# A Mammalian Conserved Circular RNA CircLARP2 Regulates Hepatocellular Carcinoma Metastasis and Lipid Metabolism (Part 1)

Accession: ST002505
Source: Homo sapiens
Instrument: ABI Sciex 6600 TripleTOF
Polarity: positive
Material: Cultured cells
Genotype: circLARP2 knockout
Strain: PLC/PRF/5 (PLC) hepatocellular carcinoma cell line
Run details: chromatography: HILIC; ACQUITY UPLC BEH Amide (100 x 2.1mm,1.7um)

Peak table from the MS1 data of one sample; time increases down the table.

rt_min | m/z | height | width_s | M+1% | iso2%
12.15 | 628.6010 | 4.0e6 | 6 | - | -
12.15 | 666.6378 | 3.4e6 | 6 | 42 | -
12.15 | 647.4997 | 3.1e6 | 6 | - | -
12.15 | 811.5994 | 2.5e6 | 17 | - | -
12.15 | 1288.8275 | 2.3e6 | 7 | - | -
12.15 | 1012.7249 | 2.3e6 | 4 | - | -
12.15 | 692.5572 | 1.9e6 | 11 | - | -
12.15 | 781.6558 | 1.9e6 | 6 | - | -
12.17 | 632.6322 | 5.8e6 | 7 | 53 | -
12.17 | 625.5176 | 4.1e6 | 5 | - | -
12.17 | 1597.2788 | 2.4e6 | 4 | - | -
12.17 | 1548.2297 | 1.9e6 | 5 | 82 | -
12.19 | 831.6927 | 3.1e7 | 11 | 57 | -
12.19 | 768.5865 | 1.5e7 | 13 | - | -
12.19 | 1265.8434 | 1.3e7 | 6 | - | -
12.19 | 1571.2755 | 9.8e6 | 6 | 80 | 54
12.19 | 1287.8243 | 4.4e6 | 5 | - | -
12.19 | 1518.2118 | 3.6e6 | 8 | 112 | -
12.19 | 602.5854 | 3.4e6 | 5 | - | -
12.19 | 1247.8323 | 3.2e6 | 6 | 67 | -
12.19 | 1602.2696 | 3.1e6 | 8 | - | -
12.19 | 1567.2123 | 2.7e6 | 6 | 77 | -
12.19 | 1599.3296 | 2.6e6 | 4 | - | -
12.19 | 1560.2248 | 2.4e6 | 8 | 100 | -
12.19 | 932.7016 | 2.1e6 | 7 | - | -
12.19 | 1587.2462 | 2.0e6 | 7 | 98 | -
12.20 | 742.5727 | 2.0e7 | 7 | 46 | -
12.20 | 820.6167 | 1.3e7 | 23 | - | -
12.20 | 734.5663 | 6.0e6 | 39 | - | -
12.20 | 764.6373 | 5.2e6 | 5 | 41 | -
12.20 | 805.6780 | 3.5e6 | 8 | - | -
12.20 | 795.6891 | 2.1e6 | 6 | - | -
12.21 | 852.6729 | 6.2e6 | 8 | - | -
12.23 | 1544.2343 | 1.4e7 | 7 | 94 | 67
12.23 | 795.6345 | 5.5e6 | 3 | - | -
12.23 | 1574.2450 | 4.5e6 | 8 | 87 | -
12.23 | 1570.2483 | 4.2e6 | 7 | - | -
12.23 | 735.5294 | 2.7e6 | 9 | - | -
12.23 | 1577.2482 | 2.5e6 | 6 | - | -
12.23 | 1566.2046 | 1.9e6 | 3 | - | -
12.24 | 1600.2587 | 3.0e6 | 7 | 131 | -
12.24 | 806.6803 | 2.0e6 | 9 | - | -
12.25 | 810.5724 | 5.1e6 | 7 | 58 | -
12.27 | 824.6108 | 1.5e7 | 11 | 46 | -
12.27 | 1157.8025 | 1.4e7 | 5 | 72 | 23
12.27 | 798.5994 | 1.1e7 | 7 | - | -
12.27 | 1520.2358 | 9.3e6 | 7 | 91 | -
12.27 | 850.6275 | 5.5e6 | 8 | 63 | -
12.27 | 1192.8377 | 4.7e6 | 7 | 85 | -
12.27 | 657.5800 | 4.4e6 | 9 | 49 | -
12.27 | 1213.7668 | 4.3e6 | 8 | 68 | -
12.27 | 835.6642 | 2.7e6 | 11 | - | -
12.27 | 830.6048 | 2.4e6 | 7 | - | -
12.27 | 603.4949 | 2.2e6 | 8 | - | -
12.27 | 826.5702 | 2.0e6 | 8 | 64 | -
12.27 | 1568.2229 | 1.9e6 | 9 | - | -
12.27 | 1553.1989 | 1.9e6 | 9 | - | -
12.28 | 804.5878 | 2.9e7 | 7 | 54 | -
12.28 | 892.6763 | 7.2e6 | 18 | - | -
12.28 | 972.7330 | 5.4e6 | 15 | - | -
12.28 | 1220.8695 | 4.9e6 | 7 | 84 | 42
12.28 | 894.6836 | 2.3e6 | 22 | - | -
12.29 | 813.6847 | 2.0e7 | 16 | 58 | 17
12.29 | 780.5883 | 1.9e7 | 17 | 53 | 24
12.29 | 825.6864 | 1.4e7 | 8 | - | -
12.30 | 627.5333 | 1.4e7 | 11 | - | -
12.30 | 663.5705 | 2.1e6 | 8 | - | -
12.30 | 1194.8492 | 2.1e6 | 9 | 85 | -
12.30 | 629.5102 | 2.1e6 | 8 | 60 | -
12.30 | 847.6661 | 2.0e6 | 5 | - | -
12.30 | 589.5175 | 2.0e6 | 6 | - | -
12.32 | 1522.2472 | 1.0e7 | 10 | - | -
12.32 | 1131.7843 | 4.4e6 | 5 | 68 | 41
12.32 | 1528.1962 | 1.9e6 | 8 | - | -
12.33 | 1149.7961 | 1.7e7 | 7 | 70 | 35
12.33 | 826.6879 | 9.8e6 | 8 | 25 | -
12.33 | 1496.2327 | 5.9e6 | 5 | 77 | 40
12.33 | 626.5860 | 4.4e6 | 9 | - | -
12.33 | 282.2784 | 3.6e6 | 11 | - | -
12.33 | 609.5226 | 2.7e6 | 9 | - | -
12.33 | 587.5469 | 2.3e6 | 7 | - | -
12.33 | 711.5279 | 2.1e6 | 6 | - | -
12.33 | 1166.8219 | 1.8e6 | 5 | - | -
12.34 | 568.5648 | 9.7e6 | 7 | 41 | -
12.34 | 628.5365 | 6.5e6 | 10 | - | -
12.34 | 776.5582 | 5.6e6 | 5 | 52 | -
12.34 | 613.5545 | 4.8e6 | 8 | 41 | -
12.34 | 893.6799 | 4.0e6 | 19 | - | -
12.34 | 856.6670 | 3.1e6 | 11 | - | -
12.34 | 610.6226 | 3.0e6 | 6 | 35 | -
12.34 | 627.5889 | 3.0e6 | 6 | - | -
12.34 | 310.3096 | 3.0e6 | 7 | - | -
12.34 | 550.5542 | 2.4e6 | 5 | - | -
12.34 | 666.5820 | 2.3e6 | 11 | - | -
12.34 | 363.2884 | 2.1e6 | 5 | - | -
12.34 | 667.5814 | 1.9e6 | 5 | - | -
12.36 | 1523.2526 | 6.2e6 | 10 | - | -
12.37 | 251.1999 | 2.1e6 | 46 | - | -
12.38 | 649.5141 | 1.1e7 | 10 | 51 | -
12.38 | 264.2680 | 9.1e6 | 9 | 22 | -
